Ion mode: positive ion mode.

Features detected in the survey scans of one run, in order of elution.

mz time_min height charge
159.092 3.20 3.8e1 -
192.067 3.20 2.4e1 -
190.083 3.20 3.3e1 -
165.052 3.22 2.1e1 -
427.064 3.22 2.0e1 -
460.273 3.22 1.0e1 -
483.046 3.23 6.1e1 -
158.081 3.23 9.1e0 -
788.196 3.24 1.8e1 -
417.240 3.26 1.5e1 -
116.074 3.26 1.3e1 -
111.988 3.26 9.1e0 -
262.112 3.26 9.1e0 -
743.212 3.27 2.3e1 -
342.214 3.29 1.9e1 -
159.965 3.29 1.0e1 -
420.145 3.30 4.7e1 -
332.193 3.30 2.7e1 -
188.068 3.30 1.7e1 -
141.964 3.31 3.1e1 -
175.108 3.31 1.3e1 -
495.162 3.31 1.1e1 -
112.965 3.31 9.1e0 -
374.224 3.31 2.5e1 -
375.227 3.31 1.7e1 -
171.990 3.32 8.1e0 -
158.006 3.33 2.3e1 -
205.096 3.33 1.5e1 -
563.165 3.37 1.0e1 -
114.089 3.38 2.3e1 -
743.212 3.38 1.5e1 -
112.017 3.38 1.0e1 -
568.127 3.40 2.5e1 -
111.020 3.40 2.5e1 -
236.946 3.40 8.1e0 -
551.909 3.41 3.0e1 -
341.145 3.42 2.0e1 -
473.251 3.42 7.1e0 -
339.115 3.43 1.7e1 -
130.968 3.45 5.1e1 -
581.144 3.45 1.6e1 -
787.236 3.46 5.5e1 -
116.071 3.46 1.2e1 -
693.085 3.47 5.7e1 -
186.957 3.47 3.0e1 -
265.151 3.47 2.1e1 -
186.962 3.48 2.8e1 -
544.298 3.50 8.1e0 -
141.959 3.51 3.4e1 -
111.988 3.52 2.0e1 -
392.182 3.52 9.1e0 -
421.225 3.53 1.2e1 -
436.170 3.53 2.8e1 -
171.991 3.54 8.1e0 -
163.098 3.55 6.1e1 -
743.194 3.55 4.6e1 -
458.122 3.55 1.9e1 -
280.148 3.56 2.3e1 -
116.073 3.56 1.4e1 -
439.199 3.57 5.4e1 -
262.120 3.57 2.9e1 -
110.019 3.59 1.3e1 -
707.067 3.59 1.1e1 -
130.015 3.59 7.2e0 -
694.091 3.60 5.7e1 -
111.018 3.60 1.9e1 -
635.073 3.61 2.8e1 -
436.177 3.62 4.2e1 -
695.058 3.62 2.2e1 -
717.309 3.63 8.1e0 -
439.191 3.64 3.9e1 -
130.158 3.64 2.2e1 -
112.022 3.64 1.2e1 -
495.301 3.64 1.2e1 -
114.974 3.64 9.1e0 -
111.022 3.64 2.2e1 -
481.119 3.65 1.3e1 -
116.075 3.65 8.1e0 -
141.962 3.66 3.1e1 -
209.154 3.68 3.1e1 -
191.138 3.68 2.3e1 -
147.045 3.69 5.0e1 -
128.953 3.69 3.8e1 -
117.931 3.69 8.1e0 -
263.144 3.70 3.9e1 -
115.961 3.70 8.1e0 -
264.137 3.70 8.1e0 -
111.018 3.71 1.9e1 -
186.958 3.73 2.7e1 -
460.292 3.74 1.0e1 -
111.022 3.75 3.1e1 -
606.312 3.75 2.8e1 -
111.981 3.75 8.3e0 -
113.964 3.75 5.1e1 -
141.961 3.75 3.0e1 -
668.337 3.75 1.6e1 -
169.976 3.75 1.6e1 -
667.112 3.76 8.6e0 -
245.188 3.77 6.2e1 -
634.565 3.77 1.4e1 -
